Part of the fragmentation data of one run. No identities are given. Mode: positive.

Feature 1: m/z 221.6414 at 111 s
strong (>30%): 86.0957 143.1185 175.1185
medium (5-30%): 84.0819 87.0995 104.0523 112.0876 120.0787 129.1019 130.0984 140.0828 144.1277 148.1185 166.0852 167.1154 171.1093 191.1254 193.1284

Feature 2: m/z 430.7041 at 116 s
strong (>30%): 430.7036
medium (5-30%): 86.0967 102.0541 110.0702 147.1162 201.1261 213.1212 255.1079 289.1629 315.1643 429.2017
weak (<5%): 88.0378 129.1006 175.1180 199.0714 272.1346 428.1938 428.7556

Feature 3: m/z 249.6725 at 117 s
strong (>30%): 86.0966 175.1185 199.1795 227.1738
medium (5-30%): 87.0998 115.0844 116.0741 130.0968 140.0810 158.0935 185.0696 200.1820
weak (<5%): 153.0538 176.1170 178.9091 212.1345 228.1738 248.1108

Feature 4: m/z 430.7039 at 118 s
strong (>30%): 430.7046
medium (5-30%): 86.0928 110.0714 120.0802 129.1022 131.1147 141.1040 168.0615 175.0861 175.1214 187.1107 215.1393 240.1268 287.0983 315.1627 408.7201 428.2111 428.2522

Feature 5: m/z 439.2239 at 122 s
strong (>30%): 354.1709
medium (5-30%): 86.0979 143.1155 171.1108 183.1471 196.0635 211.1431 212.1010 213.0849 213.1178 215.1357 267.1094 325.1841 327.1629 354.6714 355.1794 423.2233 439.2225

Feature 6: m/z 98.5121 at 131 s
strong (>30%): 87.0042 96.0087
medium (5-30%): 97.0079

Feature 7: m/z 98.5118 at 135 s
strong (>30%): 87.0042
medium (5-30%): 78.0421 95.0313

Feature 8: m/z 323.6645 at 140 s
strong (>30%): 90.0550 120.0781 129.1031 265.1439 323.6673
medium (5-30%): 84.0800 86.0943 180.1091 181.0986 186.1338 201.1230 229.1125 247.0507 260.1241 266.1316 272.1957 285.2857 322.1551

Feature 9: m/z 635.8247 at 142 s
strong (>30%): 633.3348 634.3090 635.8278
medium (5-30%): 120.0811 129.1057 168.0779 183.1483 186.0843 252.1070 315.1578 355.1854 391.2029 460.2328 476.7207 627.3210 632.3217 632.3676 633.2232

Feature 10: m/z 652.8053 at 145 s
strong (>30%): 129.1021 650.2967 652.8063
medium (5-30%): 84.0819 120.0796 169.0947 185.1638 213.0859 221.0908 236.1541 332.1187 407.6638 470.1862 479.2383 544.2110 649.7865 649.8306 650.7382

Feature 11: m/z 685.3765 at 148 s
strong (>30%): 685.3710
medium (5-30%): 84.0828 86.0990 129.0672 129.1021 136.0731 147.1136 155.0809 207.0883 208.0713 215.1381 239.1133 246.1093 346.2026 420.1548 682.3515 683.2531 683.3286

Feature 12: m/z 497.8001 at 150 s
strong (>30%): 86.0954 120.0796 129.1004 143.1165 183.1484 284.1588 347.2217 363.1982 403.7629 495.2477 495.2721 495.7711
medium (5-30%): 130.0485 169.0983 215.1377 228.1330 253.1132 496.2726

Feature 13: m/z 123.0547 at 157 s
strong (>30%): 123.0523
medium (5-30%): 99.9461 99.9884 113.9656 120.0240

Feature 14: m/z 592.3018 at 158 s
strong (>30%): 129.1025 187.1048 217.0810 592.3007
medium (5-30%): 86.0960 87.0570 136.0740 183.1474 214.0949 217.1107 229.1156 273.0698 367.1419 466.2405 486.2599 589.2814 589.8875 590.2953

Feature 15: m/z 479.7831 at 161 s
strong (>30%): 84.0824 86.0973 129.1009 213.1586 478.2400 479.7805
medium (5-30%): 120.0808 130.0509 136.0777 153.1009 155.0836 201.0839 207.1096 300.1590 473.9819 474.2287 477.2100 477.2803

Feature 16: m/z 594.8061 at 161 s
strong (>30%): 227.1033 591.6741 591.8069 592.2972 592.8068 593.3016 594.8081
medium (5-30%): 86.0981 187.1022 213.1042 225.0930 316.1448 357.4396 448.2186 500.3297 514.2968 547.2136 575.3300

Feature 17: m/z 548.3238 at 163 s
strong (>30%): 86.0953 546.2893 548.3257
medium (5-30%): 120.0790 197.1260 199.1805 215.1378 227.1726 244.1676 325.1927 435.2368 526.9994 539.3202 539.8200 545.2786 545.3134 545.7894 546.7888

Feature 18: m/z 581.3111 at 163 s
strong (>30%): 215.1390 572.3074 581.3129
medium (5-30%): 86.0945 145.0980 173.0921 197.1267 243.1330 268.1337 326.1720 379.2077 397.2061 415.2147 510.2846 563.2886 572.8212 578.2489 579.3093

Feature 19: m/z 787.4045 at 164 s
strong (>30%): 787.4053
medium (5-30%): 101.0715 168.0724 195.1094 197.1247 198.1224 212.1078 229.1329 282.1077 382.1724 397.1912 591.3472 603.2808 616.2333 667.7572 734.4038 738.8992 783.3930

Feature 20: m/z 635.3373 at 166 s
strong (>30%): 217.1158 314.1677 635.3431
medium (5-30%): 136.0760 159.0898 171.0719 187.1047 201.0876 207.1134 231.1004 301.1481 315.1549 330.1327 376.2092 389.1926 537.8128 629.8377 633.8206

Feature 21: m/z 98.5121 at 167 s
strong (>30%): 87.0042 96.0073
medium (5-30%): 82.0137 86.8944 86.9701 88.0230

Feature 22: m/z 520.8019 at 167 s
strong (>30%): 520.8032
medium (5-30%): 86.0965 127.0838 132.1000 136.0743 155.0820 169.1308 183.1481 189.0793 248.1552 387.1814 413.1980 498.4913 498.9900 516.2562 518.2868 519.1938 519.2657

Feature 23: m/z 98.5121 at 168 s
strong (>30%): 87.0048 96.0099
medium (5-30%): 77.0007 77.9994 95.0312
weak (<5%): 86.0029

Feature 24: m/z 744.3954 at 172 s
strong (>30%): 133.0626 638.3596 638.8425 740.9064 741.3636 742.3594 744.3957
medium (5-30%): 129.1006 159.0771 335.1291 573.2065 583.2904 584.2010 638.3197 711.0796 731.5858 741.4094 742.8547

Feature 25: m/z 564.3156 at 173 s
strong (>30%): 129.1017 561.2946 562.2943 564.3170
medium (5-30%): 86.0984 133.0571 136.0745 187.1108 195.1100 213.0867 255.1431 355.1657 363.2123 492.2922 544.3232 546.2275 554.2830 561.7944

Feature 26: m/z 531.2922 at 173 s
strong (>30%): 86.0969 110.0704 531.2935
medium (5-30%): 104.0536 120.0802 129.1007 136.0738 143.1171 173.1268 228.1305 244.1627 245.1055 512.2475 513.2500 527.8875 528.3114 529.3041 529.7664

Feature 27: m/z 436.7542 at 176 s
strong (>30%): 86.0961 120.0795 436.7560
medium (5-30%): 84.0828 116.0720 117.0753 147.0424 155.0784 157.1295 201.1228 209.1307 211.1266 243.1324 399.2460 434.1814 434.2323 434.7031 435.2303

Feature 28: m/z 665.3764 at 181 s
strong (>30%): 605.8411 665.3811
medium (5-30%): 129.1033 136.0741 212.0934 215.1387 217.1320 219.1303 228.1401 258.1341 353.2160 486.2442 603.3170 654.3495 655.3242 659.8366 662.3345 663.3522

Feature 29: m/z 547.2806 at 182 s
strong (>30%): 86.0971 120.0793 129.1016 136.0783 141.1004 143.1234 157.0713 185.0936 199.1062 229.1338 399.1855 413.2116 461.0033 477.2566 544.3054 545.2767 545.3129 547.2818

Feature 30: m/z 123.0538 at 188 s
strong (>30%): 123.0536
medium (5-30%): 95.0865 97.0213

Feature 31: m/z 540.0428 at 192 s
strong (>30%): 120.0795 508.0320 540.0460
medium (5-30%): 104.0529 116.0714 177.0929 185.0837 191.1153 201.0869 213.1189 237.1338 276.1334 347.1699 441.7762 468.2635 498.4912 507.7751 508.2722

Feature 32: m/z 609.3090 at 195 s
strong (>30%): 120.0798 156.0765 609.3086
medium (5-30%): 116.0670 129.1017 176.1056 181.0968 201.1239 205.0945 244.1272 256.1509 327.1407 384.2582 463.0849 478.2491 606.3055 606.8271 607.3055

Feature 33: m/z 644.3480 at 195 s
strong (>30%): 153.1011 201.1051 229.0970 644.3519
medium (5-30%): 86.0998 129.0983 159.0921 198.0883 273.1261 284.1543 347.1670 376.1705 590.6892 641.2262 641.3372 641.3772 641.6940 642.3702

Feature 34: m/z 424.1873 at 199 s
strong (>30%): 180.1011 303.1683
medium (5-30%): 86.0996 110.0749 124.0752 181.1055 218.0451 236.0589 286.1404 304.1631 341.1201 359.1246 369.2388 377.1398 422.1808
weak (<5%): 254.0620 269.1299 390.1466

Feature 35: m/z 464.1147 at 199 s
strong (>30%): 86.0957 359.1270 377.1360 441.0953 442.1008
medium (5-30%): 129.1040 134.0465 149.1224 180.0942 183.0763 187.1089 218.0506 235.1089 341.1174 400.1898 418.4734 423.0901 461.2926

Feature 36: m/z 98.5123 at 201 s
strong (>30%): 78.0010 83.9980 87.0048 96.0103
medium (5-30%): 88.0241

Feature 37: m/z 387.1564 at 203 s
strong (>30%): 180.1024
medium (5-30%): 181.1039 305.1871 306.1931
weak (<5%): 99.0455 134.0957 136.1128 197.0273 213.1184 270.0462 273.1300 274.1408 297.1073 299.1453 301.0683 317.9687 374.1202 385.1844

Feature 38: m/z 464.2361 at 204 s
strong (>30%): 116.0698 236.0589 464.2390
medium (5-30%): 86.0950 136.0797 146.0247 184.0412 185.0856 199.1862 212.1534 215.1348 254.0657 361.1406 379.1524 387.1588 407.1514 442.2492 443.1173

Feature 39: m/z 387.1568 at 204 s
strong (>30%): 180.1004 305.1852
medium (5-30%): 181.1041 305.1543 306.1858 307.1861 309.2037 333.1633 371.2585 385.2139
weak (<5%): 86.0965 116.0688 147.0741 233.1292 285.0955 342.2044 368.1931 378.7231

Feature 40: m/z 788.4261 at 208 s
strong (>30%): 788.4329
medium (5-30%): 86.0981 129.1037 133.0847 226.1123 231.1037 242.1517 268.1083 272.1603 344.1869 371.2115 530.3196 627.2896 705.7897 784.6921 785.3354 785.5195 786.4997

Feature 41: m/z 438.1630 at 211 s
strong (>30%): 438.1588
medium (5-30%): 84.0826 229.1514 271.2003 279.1055 287.2723 305.0894 309.2082 323.0746 323.1003 341.1183 351.2350 376.1563 387.2594 405.2652 420.1487 421.1480 436.2681

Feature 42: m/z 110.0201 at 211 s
strong (>30%): 87.0035 96.0109 99.0133
medium (5-30%): 99.9497 105.0136

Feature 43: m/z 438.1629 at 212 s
strong (>30%): 420.1514 438.1620
medium (5-30%): 86.0935 138.0507 229.1547 249.1168 255.1103 311.0614 323.0932 326.2025 332.1757 341.1090 398.8433 404.2350 421.3091 428.1313 431.7547 435.9532

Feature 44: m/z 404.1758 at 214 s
strong (>30%): 404.1770
medium (5-30%): 86.0948 116.0691 135.1138 138.0505 183.1140 202.1258 215.1376 230.1193 243.1095 249.1207 263.1632 280.1925 289.1147 358.1778 386.1751 395.2296 399.3593

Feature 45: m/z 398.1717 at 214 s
strong (>30%): 213.1186 227.1167 255.1122 283.1056 398.1659
medium (5-30%): 130.0684 178.0228 195.1227 214.1309 228.1164 237.0740 313.2053 352.1704 359.1528 381.2279 387.1971 396.1996 396.2783

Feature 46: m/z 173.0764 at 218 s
strong (>30%): 173.0779
medium (5-30%): 84.0491 90.9501 102.9954 123.1149 127.0112 128.0046 132.0019 147.1133 148.0177 149.9550
weak (<5%): 131.9391 167.9481

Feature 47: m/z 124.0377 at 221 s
strong (>30%): 124.0376
medium (5-30%): 83.0629 90.9516
weak (<5%): 113.0263

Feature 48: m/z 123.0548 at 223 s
strong (>30%): 123.0533
medium (5-30%): 90.9468 97.0221
weak (<5%): 81.0520 91.0284 105.9281 109.9442 113.9641 114.9649 119.0157

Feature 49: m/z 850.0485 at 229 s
strong (>30%): 807.9977 850.0443
medium (5-30%): 120.0795 129.1021 185.0897 221.0982 258.2521 283.1340 389.2681 396.2006 560.2543 744.0384 772.0643 791.8054 846.4114 847.3285 847.4203 848.3881

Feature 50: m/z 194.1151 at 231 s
strong (>30%): 194.1149
medium (5-30%): 89.0567 98.9774 107.0851 110.0590 120.0840 135.0355 135.1133 159.1151 162.9921 168.9940 170.9459 174.9765 182.0578 183.0724 183.0956 185.9449

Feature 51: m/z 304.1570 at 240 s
strong (>30%): 304.1553
medium (5-30%): 85.0138 125.0387 141.0735 154.1205 161.0934 166.1215 169.0686 180.1030 191.0879 193.0905 230.1203 247.1183 258.1097 258.1465 259.1484 260.0534 287.1295

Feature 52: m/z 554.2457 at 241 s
strong (>30%): 554.2483
medium (5-30%): 87.1013 120.0804 125.1025 150.0532 221.1270 229.9040 396.1320 403.1007 478.7190 487.2513 489.8230 495.5153 518.2302 528.0047 536.2315 536.4342 537.2395

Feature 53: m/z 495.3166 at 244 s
strong (>30%): 213.1208
medium (5-30%): 129.0682 129.0961 131.0814 164.1176 177.1129 183.1182 184.0746 195.1047 197.1316 199.1155 214.1277 234.0854 312.1854 405.0749 422.7481 424.1908 479.2442

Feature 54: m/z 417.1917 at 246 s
strong (>30%): 319.2217 335.2244 417.1913
medium (5-30%): 109.0636 150.0113 172.8605 181.0981 195.0938 266.1519 272.1366 273.0997 279.0676 301.2125 317.2079 320.2242 353.2286 399.1978 415.2545

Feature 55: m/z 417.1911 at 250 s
strong (>30%): 301.2141 317.2063 319.2205 320.2268 399.1777
medium (5-30%): 133.1018 183.0183 187.0511 242.1921 251.0436 266.1101 320.1919 335.2200 381.8462 400.1811 406.2685 415.1756 415.2605

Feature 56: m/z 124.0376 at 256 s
strong (>30%): 124.0395
medium (5-30%): 83.0616 84.9624 100.0326 113.9646 115.9636
weak (<5%): 112.0217 115.8870

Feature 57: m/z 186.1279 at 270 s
strong (>30%): 163.1127
medium (5-30%): 75.0256 81.0336 96.9602 97.0492 98.9707 128.9870 135.0026 143.9991 144.0662 145.1001 151.0483 161.0085 169.0901 180.9963 181.1263 183.0700 186.1263

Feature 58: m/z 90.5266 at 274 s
strong (>30%): 79.0194 88.0230
medium (5-30%): 77.9996 87.0037

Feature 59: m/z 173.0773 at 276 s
strong (>30%): 173.0774
medium (5-30%): 84.9593 90.9038 118.9997 130.0627 130.9938 132.0037 132.9589 133.0641 149.9413 150.0134 155.9765

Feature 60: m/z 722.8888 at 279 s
strong (>30%): 722.8888
medium (5-30%): 86.0975 120.0836 129.1006 187.0685 200.1383 201.1244 244.1297 260.2024 302.1470 573.3146 625.3557 658.3193 671.4785
weak (<5%): 141.1062 255.8951 272.1477 349.1773

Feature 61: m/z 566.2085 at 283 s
strong (>30%): 427.2105 445.2256 525.1837 543.1928
medium (5-30%): 393.1968 409.2065 428.2225 446.2288 447.2283 464.2334 526.1853 544.1947 545.1893
weak (<5%): 303.1250 354.2760 371.2528 410.2065 426.1737

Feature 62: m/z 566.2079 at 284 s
strong (>30%): 427.2186 445.2270 525.1774 543.1918
medium (5-30%): 371.2594 407.1807 409.2076 415.2159 428.2200 447.2449 463.2291 465.2334 486.2124 526.1904 529.2009 544.1945 545.1954 563.3433

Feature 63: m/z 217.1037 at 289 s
strong (>30%): 217.1052
medium (5-30%): 130.9342 140.0030 148.0147 153.9722 173.1375 173.9814 174.9840 177.0091 191.9702 194.0637 195.1132 196.0668 204.0937 205.1033
weak (<5%): 123.0774 176.9542

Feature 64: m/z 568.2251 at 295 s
strong (>30%): 393.2115 411.2181 527.1995 545.2078 546.2084
medium (5-30%): 355.2583 413.2643 429.2348 430.2331 447.2460 448.2452 469.2907 487.3045 509.1870 528.1996 529.1992 547.2131 565.3275

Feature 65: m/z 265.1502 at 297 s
strong (>30%): 145.1006 206.1158 224.1228 233.1265 263.1516
medium (5-30%): 129.0740 133.0982 148.0688 151.0772 175.1445 179.0358 183.0341 215.0709 236.1431 242.1023 245.1333 254.1511 265.1477

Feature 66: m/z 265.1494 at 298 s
strong (>30%): 110.9995 115.0714 169.0183 185.0484 199.0283 201.1122 205.1010 206.1158 215.1140 224.1248 232.1047 233.0701 233.1332 236.1260 241.1289 248.0952 253.1163 263.1444

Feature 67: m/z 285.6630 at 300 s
strong (>30%): 206.1114 224.1234 242.1359 251.1403 254.1402 260.1446 263.1485 272.1531
medium (5-30%): 160.1213 190.0958 202.1696 212.1118 215.1225 233.1242 257.2474 257.9279 274.1554 283.1202

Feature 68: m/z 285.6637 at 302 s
strong (>30%): 206.1107 224.1247 233.1303 242.1337 251.1422 260.1449 272.1544
medium (5-30%): 81.0721 200.1153 215.1217 225.1234 245.1402 253.1135 254.1432 261.1446 263.1465 274.1523 283.1651

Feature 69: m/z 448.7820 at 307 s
strong (>30%): 355.2587 356.2629 373.2718 419.2609 428.7636 429.2346 430.2292 437.2706 437.7747 447.2455
medium (5-30%): 94.0740 337.2570 391.2812 399.2206 410.2485 411.2184 428.2666 438.2672

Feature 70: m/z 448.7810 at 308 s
strong (>30%): 355.2551 391.2778 429.2316 437.2781 447.2434
medium (5-30%): 119.0884 161.1337 173.1295 195.1359 373.2769 392.2472 393.1945 401.2570 410.2669 410.7589 411.2205 437.7701 438.2773

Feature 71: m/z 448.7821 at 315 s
strong (>30%): 353.2467 437.2713 446.2795 446.7784 447.2437
medium (5-30%): 335.2448 355.2605 356.2629 371.2590 389.2684 418.2587 419.2654 429.2294 430.2364 436.2684 436.7698 437.7793 445.2267

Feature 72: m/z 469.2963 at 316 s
strong (>30%): 437.2725 437.7747 446.2796 446.7819 447.2420
medium (5-30%): 355.2600 356.2627 411.2220 419.2602 429.2292 430.2331 431.2756 438.2765 447.2823 448.2446 448.7805 457.7906 465.2493

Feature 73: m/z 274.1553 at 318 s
strong (>30%): 195.1385 197.1008 224.1281 233.1291 245.1432 256.1591 263.1540 272.1540
medium (5-30%): 83.0849 193.0858 215.1621 246.1475 252.1520 253.8543 255.1495 260.1508 261.1504 261.9740

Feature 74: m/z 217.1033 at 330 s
strong (>30%): 217.1044
medium (5-30%): 76.0225 119.0406 132.9580 133.9279 142.0772 150.9647 171.9911 189.0408 193.1285 195.0096 202.1479 209.0737 215.1079
weak (<5%): 214.1928

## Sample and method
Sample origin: Mus musculus
Instrument: maXis
Preparation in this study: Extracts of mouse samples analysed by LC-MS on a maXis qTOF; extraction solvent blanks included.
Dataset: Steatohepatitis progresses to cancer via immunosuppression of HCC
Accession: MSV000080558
